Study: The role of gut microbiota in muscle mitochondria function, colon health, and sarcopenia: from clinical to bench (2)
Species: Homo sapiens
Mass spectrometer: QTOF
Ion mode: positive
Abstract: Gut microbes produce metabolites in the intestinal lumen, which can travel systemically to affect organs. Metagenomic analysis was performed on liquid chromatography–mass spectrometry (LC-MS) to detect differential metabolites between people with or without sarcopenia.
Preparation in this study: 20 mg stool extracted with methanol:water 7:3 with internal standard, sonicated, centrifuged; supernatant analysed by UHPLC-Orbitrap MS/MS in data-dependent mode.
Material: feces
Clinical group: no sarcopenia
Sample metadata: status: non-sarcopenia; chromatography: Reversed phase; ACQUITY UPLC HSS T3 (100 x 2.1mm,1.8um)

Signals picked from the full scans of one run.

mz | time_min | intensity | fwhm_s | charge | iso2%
214.981 | 0.92 | 4.9e2 | 8 | - | -
130.513 | 0.92 | 4.8e2 | 5 | - | -
50.973 | 0.92 | 4.2e2 | 10 | - | -
289.002 | 0.93 | 7.5e2 | 4 | - | -
102.970 | 0.93 | 5.7e2 | 6 | - | -
91.505 | 0.93 | 4.8e2 | 5 | - | -
185.164 | 0.93 | 4.4e2 | 4 | - | -
292.995 | 0.93 | 4.4e2 | 5 | - | -
184.006 | 0.93 | 4.1e2 | 2 | - | -
273.024 | 0.93 | 4.0e2 | 2 | - | -
304.977 | 0.93 | 3.7e2 | 2 | - | -
308.972 | 0.93 | 3.3e2 | 7 | - | -
138.000 | 0.93 | 7.9e2 | 13 | - | -
351.976 | 0.93 | 6.4e2 | 10 | - | -
73.975 | 0.93 | 5.2e2 | 8 | - | -
213.123 | 0.93 | 4.8e2 | 5 | - | -
210.989 | 0.93 | 4.0e2 | 3 | - | -
134.979 | 0.93 | 3.8e2 | 3 | - | -
207.000 | 0.94 | 8.7e2 | 6 | - | -
203.150 | 0.94 | 6.7e2 | 3 | - | -
303.184 | 0.94 | 5.4e2 | 4 | - | -
230.958 | 0.94 | 4.9e2 | 15 | - | -
89.108 | 0.94 | 4.3e2 | 4 | - | -
152.071 | 0.94 | 3.2e2 | 2 | - | -
363.027 | 0.94 | 3.0e2 | 3 | - | -
98.497 | 0.95 | 7.7e2 | 12 | - | -
229.130 | 0.95 | 7.6e2 | 4 | - | -
357.249 | 0.95 | 3.4e2 | 2 | - | -
312.060 | 0.95 | 3.3e2 | 3 | - | -
301.259 | 0.96 | 7.2e2 | 3 | - | -
246.181 | 0.96 | 7.1e2 | 3 | - | -
218.069 | 0.96 | 6.5e2 | 4 | - | -
166.135 | 0.96 | 4.9e2 | 3 | - | -
91.481 | 0.96 | 4.4e2 | 9 | - | -
87.044 | 0.97 | 7.0e2 | 3 | - | -
116.107 | 0.97 | 5.8e2 | 3 | - | -
201.160 | 0.98 | 8.6e2 | 2 | - | -
153.102 | 0.98 | 7.6e2 | 4 | - | -
140.070 | 0.98 | 7.0e2 | 3 | - | -
82.066 | 0.98 | 5.1e2 | 3 | - | -
135.092 | 0.98 | 5.0e2 | 4 | - | -
138.055 | 0.98 | 3.3e2 | 4 | - | -
434.224 | 0.98 | 6.5e2 | 4 | - | -
148.972 | 0.98 | 3.7e2 | 5 | - | -
223.021 | 0.98 | 3.5e2 | 8 | - | -
138.092 | 0.98 | 3.3e2 | 2 | - | -
130.108 | 0.99 | 7.7e2 | 3 | - | -
136.087 | 0.99 | 6.1e2 | 3 | - | -
249.980 | 0.99 | 4.5e2 | 5 | - | -
144.047 | 0.99 | 3.4e2 | 2 | - | -
142.086 | 0.99 | 3.1e2 | 3 | - | -
65.994 | 1.01 | 7.8e2 | 11 | - | -
270.975 | 1.01 | 6.5e2 | 9 | - | -
231.181 | 1.01 | 5.8e2 | 2 | - | -
248.112 | 1.01 | 3.8e2 | 2 | - | -
292.952 | 1.01 | 3.6e2 | 5 | - | -
109.076 | 1.01 | 3.3e2 | 3 | - | -
78.014 | 1.01 | 3.2e2 | 6 | - | -
367.952 | 1.01 | 3.0e2 | 5 | - | -
72.938 | 1.01 | 2.7e2 | 2 | - | -
117.055 | 1.02 | 7.5e2 | 2 | - | -
85.029 | 1.02 | 3.9e2 | 2 | - | -
130.087 | 1.02 | 3.6e2 | 7 | - | -
150.951 | 1.03 | 6.8e2 | 8 | - | -
149.108 | 1.03 | 4.8e2 | 6 | - | -
62.019 | 1.03 | 4.2e2 | 9 | - | -
72.045 | 1.03 | 4.0e2 | 2 | - | -
287.978 | 1.03 | 2.9e2 | 4 | - | -
102.999 | 1.03 | 2.7e2 | 4 | - | -
69.070 | 1.03 | 5.6e2 | 4 | - | -
103.123 | 1.03 | 5.0e2 | 2 | - | -
196.957 | 1.03 | 4.0e2 | 9 | - | -
188.128 | 1.04 | 8.2e2 | 4 | - | -
194.962 | 1.05 | 8.0e2 | 12 | - | -
99.092 | 1.05 | 4.6e2 | 2 | - | -
166.087 | 1.06 | 8.6e2 | 2 | - | -
137.107 | 1.06 | 4.8e2 | 9 | - | -
150.091 | 1.06 | 4.4e2 | 2 | - | -
213.160 | 1.10 | 5.6e2 | 3 | - | -
160.108 | 1.10 | 3.6e2 | 4 | - | -
189.124 | 1.11 | 4.8e2 | 3 | - | -
148.097 | 1.12 | 8.1e2 | 2 | - | -
180.065 | 1.12 | 7.3e2 | 2 | - | -
102.055 | 1.12 | 6.6e2 | 2 | - | -
56.050 | 1.12 | 6.1e2 | 2 | - | -
200.175 | 1.12 | 5.5e2 | 2 | - | -
260.197 | 1.12 | 5.3e2 | 7 | - | -
219.134 | 1.12 | 3.9e2 | 2 | - | -
159.029 | 1.13 | 7.2e2 | 2 | - | -
262.129 | 1.13 | 6.9e2 | 2 | - | -
123.044 | 1.13 | 5.5e2 | 3 | - | -
180.102 | 1.13 | 4.3e2 | 4 | - | -
217.118 | 1.13 | 4.1e2 | 2 | - | -
251.138 | 1.13 | 3.6e2 | 2 | - | -
188.128 | 1.13 | 9.1e2 | 5 | - | -
203.140 | 1.13 | 7.7e2 | 4 | - | -
255.134 | 1.13 | 5.0e2 | 6 | - | -
266.123 | 1.13 | 4.3e2 | 3 | - | -
258.181 | 1.13 | 3.7e2 | 3 | - | -
235.119 | 1.14 | 7.7e2 | 4 | - | -
141.040 | 1.14 | 5.0e2 | 4 | - | -
186.123 | 1.14 | 4.8e2 | 4 | - | -
101.950 | 1.14 | 4.7e2 | 9 | - | -
288.201 | 1.14 | 4.6e2 | 5 | - | -
204.087 | 1.14 | 3.8e2 | 2 | - | -
233.151 | 1.14 | 3.8e2 | 3 | - | -
96.044 | 1.14 | 3.7e2 | 2 | - | -
116.053 | 1.15 | 8.1e2 | 3 | - | -
157.061 | 1.15 | 6.0e2 | 2 | - | -
305.055 | 1.15 | 5.0e2 | 5 | - | -
187.063 | 1.15 | 4.1e2 | 5 | - | -
102.969 | 1.15 | 4.0e2 | 4 | - | -
157.975 | 1.15 | 4.0e2 | 4 | - | -
147.117 | 1.15 | 3.4e2 | 11 | - | -
84.045 | 1.15 | 3.2e2 | 4 | - | -
172.977 | 1.16 | 8.1e2 | 3 | - | -
269.111 | 1.16 | 6.2e2 | 3 | - | -
232.003 | 1.16 | 4.5e2 | 4 | - | -
126.022 | 1.16 | 3.7e2 | 2 | - | -
309.980 | 1.17 | 6.4e2 | 10 | - | -
247.129 | 1.17 | 6.0e2 | 3 | - | -
170.081 | 1.17 | 5.6e2 | 9 | - | -
313.007 | 1.17 | 4.3e2 | 9 | - | -
211.107 | 1.17 | 3.7e2 | 3 | - | -
134.978 | 1.17 | 2.8e2 | 5 | - | -
244.202 | 1.18 | 7.6e2 | 3 | - | -
77.039 | 1.18 | 7.6e2 | 3 | - | -
423.146 | 1.18 | 4.9e2 | 4 | - | -
297.030 | 1.18 | 4.5e2 | 9 | - | -
176.092 | 1.18 | 4.9e2 | 3 | - | -
158.118 | 1.18 | 4.6e2 | 6 | - | -
272.122 | 1.18 | 4.0e2 | 2 | - | -
275.124 | 1.18 | 2.9e2 | 3 | - | -
103.123 | 1.19 | 4.9e2 | 7 | - | -
110.072 | 1.19 | 4.8e2 | 6 | - | -
130.086 | 1.19 | 4.2e2 | 4 | - | -
198.160 | 1.19 | 4.1e2 | 5 | - | -
272.098 | 1.19 | 3.7e2 | 2 | - | -
268.093 | 1.20 | 7.9e2 | 4 | - | -
363.061 | 1.20 | 4.8e2 | 4 | - | -
406.101 | 1.20 | 4.6e2 | 4 | - | -
421.065 | 1.20 | 3.9e2 | 3 | - | -
184.133 | 1.20 | 3.8e2 | 4 | - | -
144.102 | 1.20 | 3.7e2 | 9 | - | -
366.088 | 1.21 | 6.1e2 | 4 | - | -
156.076 | 1.21 | 3.9e2 | 6 | - | -
235.996 | 1.22 | 3.5e2 | 7 | - | -
219.017 | 1.23 | 8.7e2 | 10 | - | -
230.114 | 1.23 | 8.6e2 | 7 | - | -
90.056 | 1.23 | 4.4e2 | 6 | - | -
114.055 | 1.23 | 5.7e2 | 5 | - | -
293.997 | 1.23 | 4.4e2 | 2 | - | -
313.137 | 1.23 | 4.1e2 | 3 | - | -
157.983 | 1.23 | 3.5e2 | 6 | - | -
182.029 | 1.24 | 8.4e2 | 11 | - | -
367.985 | 1.24 | 6.7e2 | 5 | - | -
124.051 | 1.24 | 5.4e2 | 3 | - | -
174.123 | 1.24 | 5.2e2 | 8 | - | -
306.997 | 1.24 | 4.2e2 | 4 | - | -
430.980 | 1.24 | 4.1e2 | 7 | - | -
127.956 | 1.24 | 3.7e2 | 5 | - | -
163.122 | 1.24 | 3.6e2 | 6 | - | -
199.045 | 1.24 | 3.4e2 | 5 | - | -
254.951 | 1.24 | 3.4e2 | 4 | - | -
241.020 | 1.25 | 6.1e2 | 4 | - | -
101.024 | 1.25 | 5.9e2 | 5 | - | -
195.114 | 1.25 | 4.2e2 | 7 | - | -
250.967 | 1.25 | 3.2e2 | 7 | - | -
348.013 | 1.25 | 2.7e2 | 3 | - | -
379.207 | 1.26 | 8.5e2 | 6 | - | -
353.021 | 1.26 | 7.9e2 | 6 | - | -
269.111 | 1.26 | 7.8e2 | 3 | - | -
149.046 | 1.26 | 6.3e2 | 4 | - | -
377.055 | 1.26 | 5.3e2 | 3 | - | -
206.102 | 1.26 | 4.4e2 | 4 | - | -
263.055 | 1.26 | 3.9e2 | 3 | - | -
349.993 | 1.26 | 3.6e2 | 2 | - | -
276.145 | 1.26 | 3.2e2 | 6 | - | -
429.979 | 1.26 | 3.2e2 | 3 | - | -
113.964 | 1.27 | 9.3e2 | 38 | - | -
296.989 | 1.27 | 7.5e2 | 7 | - | -
196.097 | 1.27 | 5.0e2 | 6 | - | -
445.947 | 1.27 | 4.1e2 | 4 | - | -
312.961 | 1.27 | 3.7e2 | 7 | - | -
158.081 | 1.27 | 3.7e2 | 2 | - | -
143.950 | 1.27 | 3.6e2 | 4 | - | -
211.108 | 1.27 | 3.3e2 | 4 | - | -
246.170 | 1.27 | 3.2e2 | 4 | - | -
115.964 | 1.27 | 3.2e2 | 4 | - | -
239.138 | 1.27 | 2.9e2 | 3 | - | -
231.072 | 1.28 | 9.0e2 | 2 | - | -
280.139 | 1.28 | 6.7e2 | 5 | - | -
215.022 | 1.28 | 6.6e2 | 12 | - | -
145.966 | 1.28 | 6.1e2 | 5 | - | -
294.154 | 1.28 | 4.4e2 | 6 | - | -
69.991 | 1.28 | 3.8e2 | 3 | - | -
213.956 | 1.28 | 3.6e2 | 12 | - | -
81.950 | 1.28 | 3.3e2 | 2 | - | -
150.950 | 1.28 | 3.0e2 | 3 | - | -
249.028 | 1.28 | 2.6e2 | 2 | - | -
365.074 | 1.28 | 5.7e2 | 3 | - | -
203.971 | 1.28 | 4.6e2 | 3 | - | -
130.086 | 1.28 | 4.4e2 | 4 | - | -
325.062 | 1.28 | 3.7e2 | 2 | - | -
164.073 | 1.28 | 3.6e2 | 2 | - | -
105.045 | 1.28 | 3.6e2 | 5 | - | -
379.053 | 1.28 | 3.6e2 | 3 | - | -
152.057 | 1.29 | 7.5e2 | 4 | - | -
217.118 | 1.29 | 6.8e2 | 3 | - | -
394.019 | 1.29 | 6.5e2 | 2 | - | -
185.960 | 1.29 | 6.1e2 | 10 | - | -
84.045 | 1.29 | 5.5e2 | 7 | - | -
341.169 | 1.29 | 5.1e2 | 3 | - | -
185.997 | 1.29 | 4.6e2 | 3 | - | -
87.044 | 1.29 | 4.6e2 | 25 | - | -
172.953 | 1.29 | 4.0e2 | 5 | - | -
377.191 | 1.29 | 2.9e2 | 2 | - | -
300.151 | 1.29 | 2.5e2 | 4 | - | -
245.050 | 1.30 | 7.2e2 | 3 | - | -
203.140 | 1.30 | 6.7e2 | 7 | - | -
198.113 | 1.30 | 6.4e2 | 2 | - | -
201.024 | 1.30 | 5.7e2 | 12 | - | -
194.080 | 1.30 | 4.2e2 | 2 | - | -
134.978 | 1.30 | 4.0e2 | 5 | - | -
233.070 | 1.30 | 4.0e2 | 2 | - | -
74.060 | 1.31 | 8.8e2 | 4 | - | -
308.133 | 1.31 | 6.9e2 | 8 | - | -
56.966 | 1.31 | 5.2e2 | 20 | - | -
222.112 | 1.31 | 3.6e2 | 4 | - | -
325.150 | 1.31 | 3.2e2 | 2 | - | -
156.113 | 1.32 | 6.6e2 | 3 | - | -
175.976 | 1.32 | 4.5e2 | 3 | - | -
221.016 | 1.32 | 4.2e2 | 4 | - | -
154.097 | 1.32 | 4.0e2 | 7 | - | -
143.001 | 1.32 | 3.9e2 | 3 | - | -
254.950 | 1.32 | 3.5e2 | 4 | - | -
184.027 | 1.32 | 3.4e2 | 2 | - | -
61.011 | 1.32 | 3.7e2 | 17 | - | -
238.984 | 1.32 | 2.7e2 | 5 | - | -
234.085 | 1.33 | 7.2e2 | 5 | - | -
239.101 | 1.33 | 6.4e2 | 8 | - | -
140.034 | 1.33 | 4.3e2 | 4 | - | -
82.015 | 1.33 | 3.8e2 | 7 | - | -
149.019 | 1.33 | 3.8e2 | 3 | - | -
125.071 | 1.33 | 2.7e2 | 2 | - | -
98.060 | 1.35 | 4.7e2 | 5 | - | -
214.119 | 1.35 | 3.0e2 | 4 | - | -
111.984 | 1.35 | 2.6e2 | 4 | - | -
255.003 | 1.36 | 6.4e2 | 10 | - | -
239.025 | 1.36 | 4.1e2 | 7 | - | -
142.087 | 1.37 | 8.9e2 | 4 | - | -
230.102 | 1.37 | 6.6e2 | 6 | - | -
289.938 | 1.37 | 3.2e2 | 3 | - | -
272.123 | 1.37 | 3.6e2 | 3 | - | -
288.145 | 1.37 | 2.6e2 | 2 | - | -
126.066 | 1.38 | 5.6e2 | 7 | - | -
190.988 | 1.38 | 2.4e2 | 4 | - | -
94.041 | 1.39 | 3.6e2 | 18 | - | -
197.038 | 1.39 | 3.2e2 | 3 | - | -
258.992 | 1.40 | 2.8e2 | 3 | - | -
182.092 | 1.41 | 4.6e2 | 4 | - | -
168.064 | 1.42 | 5.3e2 | 4 | - | -
80.050 | 1.42 | 3.3e2 | 3 | - | -
267.097 | 1.43 | 4.4e2 | 4 | - | -
260.204 | 1.43 | 3.5e2 | 3 | - | -
71.953 | 1.44 | 5.9e2 | 73 | - | -
221.092 | 1.44 | 4.1e2 | 3 | - | -
210.076 | 1.44 | 3.9e2 | 6 | - | -
127.956 | 1.44 | 3.1e2 | 7 | - | -
204.159 | 1.45 | 2.9e2 | 3 | - | -
239.139 | 1.45 | 2.7e2 | 5 | - | -
173.079 | 1.47 | 6.0e2 | 5 | - | -
182.067 | 1.48 | 7.1e2 | 6 | - | -
231.085 | 1.48 | 6.9e2 | 6 | - | -
182.127 | 1.48 | 4.9e2 | 3 | - | -
141.005 | 1.48 | 3.6e2 | 3 | - | -
155.082 | 1.50 | 6.2e2 | 4 | - | -
228.160 | 1.50 | 5.4e2 | 5 | - | -
151.096 | 1.50 | 3.6e2 | 3 | - | -
152.057 | 1.51 | 4.4e2 | 6 | - | -
70.943 | 1.51 | 2.7e2 | 2 | - | -
167.119 | 1.52 | 3.3e2 | 4 | - | -
96.962 | 1.52 | 3.0e2 | 4 | - | -
126.999 | 1.52 | 4.6e2 | 19 | - | -
205.969 | 1.53 | 7.7e2 | 4 | - | -
53.020 | 1.53 | 6.8e2 | 81 | - | -
246.995 | 1.53 | 4.9e2 | 3 | - | -
245.185 | 1.53 | 3.9e2 | 4 | - | -
125.071 | 1.53 | 3.5e2 | 9 | - | -
125.026 | 1.54 | 6.4e2 | 67 | - | -
287.972 | 1.54 | 4.3e2 | 3 | - | -
184.060 | 1.55 | 5.5e2 | 10 | - | -
239.025 | 1.55 | 2.8e2 | 4 | - | -
247.129 | 1.56 | 8.3e2 | 6 | - | -
179.964 | 1.56 | 6.0e2 | 23 | - | -
142.954 | 1.56 | 4.1e2 | 54 | - | -
122.965 | 1.56 | 3.8e2 | 9 | - | -
100.944 | 1.57 | 4.8e2 | 55 | - | -
166.073 | 1.57 | 2.7e2 | 6 | - | -
131.930 | 1.57 | 8.5e2 | 24 | - | -
136.923 | 1.57 | 5.3e2 | 59 | - | -
141.040 | 1.58 | 8.3e2 | 61 | - | -
111.044 | 1.58 | 7.2e2 | 7 | - | -
127.956 | 1.58 | 4.1e2 | 9 | - | -
190.107 | 1.58 | 3.2e2 | 6 | - | -
243.083 | 1.59 | 6.8e2 | 5 | - | -
246.080 | 1.59 | 5.9e2 | 4 | - | -
83.050 | 1.59 | 4.6e2 | 6 | - | -
209.964 | 1.59 | 3.4e2 | 7 | - | -
123.055 | 1.60 | 2.9e2 | 6 | - | -
216.159 | 1.60 | 2.6e2 | 3 | - | -
167.056 | 1.61 | 5.6e2 | 6 | - | -
143.019 | 1.61 | 5.3e2 | 53 | - | -
140.951 | 1.61 | 3.8e2 | 4 | - | -
158.019 | 1.61 | 2.4e2 | 5 | - | -
251.150 | 1.62 | 4.3e2 | 3 | - | -
70.992 | 1.62 | 3.4e2 | 12 | - | -
107.967 | 1.62 | 3.1e2 | 3 | - | -
114.091 | 1.62 | 2.7e2 | 3 | - | -
168.982 | 1.62 | 2.4e2 | 4 | - | -
184.045 | 1.62 | 3.0e2 | 13 | - | -
297.144 | 1.63 | 9.2e2 | 5 | - | -
267.134 | 1.63 | 4.5e2 | 5 | - | -
215.990 | 1.63 | 3.4e2 | 14 | - | -
262.982 | 1.63 | 2.6e2 | 4 | - | -
85.029 | 1.63 | 2.3e2 | 2 | - | -
128.951 | 1.64 | 4.5e2 | 56 | - | -
70.943 | 1.64 | 3.6e2 | 4 | - | -
180.101 | 1.64 | 3.3e2 | 4 | - | -
74.932 | 1.64 | 3.1e2 | 6 | - | -
95.049 | 1.64 | 2.7e2 | 4 | - | -
175.028 | 1.65 | 8.5e2 | 74 | - | -
112.953 | 1.65 | 6.0e2 | 62 | - | -
256.175 | 1.65 | 4.1e2 | 2 | - | -
272.937 | 1.65 | 3.4e2 | 17 | - | -
84.000 | 1.65 | 2.5e2 | 7 | - | -
145.008 | 1.66 | 7.5e2 | 66 | - | -
191.022 | 1.66 | 5.5e2 | 64 | - | -
158.938 | 1.66 | 5.3e2 | 39 | - | -
159.970 | 1.66 | 3.9e2 | 12 | - | -
139.075 | 1.66 | 3.5e2 | 8 | - | -
126.022 | 1.67 | 5.5e2 | 71 | - | -
185.128 | 1.67 | 5.1e2 | 3 | - | -
289.939 | 1.67 | 5.4e2 | 91 | - | -
150.055 | 1.68 | 8.5e2 | 5 | - | -
96.962 | 1.68 | 3.4e2 | 8 | - | -
209.129 | 1.69 | 3.8e2 | 4 | - | -
168.983 | 1.69 | 2.9e2 | 8 | - | -
304.904 | 1.69 | 2.7e2 | 6 | - | -
206.093 | 1.70 | 4.9e2 | 4 | - | -
186.076 | 1.70 | 3.5e2 | 2 | - | -
132.958 | 1.71 | 5.0e2 | 23 | - | -
204.087 | 1.71 | 4.6e2 | 4 | - | -
216.159 | 1.71 | 4.5e2 | 4 | - | -
186.035 | 1.71 | 3.1e2 | 3 | - | -
171.966 | 1.72 | 8.5e2 | 51 | - | -
170.997 | 1.72 | 8.3e2 | 5 | - | -
224.102 | 1.72 | 7.4e2 | 6 | - | -
91.015 | 1.72 | 4.1e2 | 28 | - | -
201.008 | 1.72 | 4.0e2 | 5 | - | -
245.981 | 1.72 | 3.9e2 | 4 | - | -
109.051 | 1.72 | 3.8e2 | 3 | - | -
152.986 | 1.72 | 3.7e2 | 3 | - | -
141.005 | 1.72 | 3.5e2 | 14 | - | -
219.133 | 1.72 | 7.9e2 | 6 | - | -
226.118 | 1.72 | 4.0e2 | 3 | - | -
87.925 | 1.73 | 3.8e2 | 26 | - | -
209.091 | 1.73 | 3.4e2 | 4 | - | -
112.051 | 1.73 | 3.2e2 | 3 | - | -
190.988 | 1.74 | 4.4e2 | 15 | - | -
189.992 | 1.74 | 4.1e2 | 36 | - | -
217.039 | 1.74 | 3.4e2 | 4 | - | -
205.987 | 1.74 | 2.8e2 | 4 | - | -
170.003 | 1.75 | 5.7e2 | 3 | - | -
183.076 | 1.75 | 3.2e2 | 3 | - | -
111.984 | 1.76 | 5.1e2 | 77 | - | -
246.170 | 1.76 | 4.8e2 | 3 | - | -
190.943 | 1.76 | 3.3e2 | 3 | - | -
170.081 | 1.76 | 3.2e2 | 4 | - | -
133.928 | 1.76 | 3.1e2 | 14 | - | -
171.981 | 1.77 | 6.1e2 | 30 | - | -
69.516 | 1.77 | 4.4e2 | 21 | - | -
250.093 | 1.77 | 3.9e2 | 2 | - | -
88.076 | 1.77 | 3.9e2 | 4 | - | -
202.143 | 1.78 | 3.9e2 | 6 | - | -
127.956 | 1.78 | 2.9e2 | 2 | - | -
254.140 | 1.79 | 4.1e2 | 4 | - | -
481.188 | 1.79 | 3.3e2 | 3 | - | -
312.191 | 1.79 | 2.8e2 | 6 | - | -
286.036 | 1.80 | 4.8e2 | 3 | - | -
313.089 | 1.80 | 3.5e2 | 2 | - | -
267.029 | 1.81 | 9.0e2 | 4 | - | -
339.039 | 1.81 | 8.5e2 | 4 | - | -
210.050 | 1.81 | 7.4e2 | 4 | - | -
246.145 | 1.81 | 3.0e2 | 5 | - | -
175.008 | 1.82 | 9.0e2 | 4 | - | -
105.045 | 1.82 | 7.2e2 | 3 | - | -
260.160 | 1.82 | 7.1e2 | 5 | - | -
369.112 | 1.82 | 5.9e2 | 3 | - | -
280.026 | 1.82 | 5.7e2 | 3 | - | -
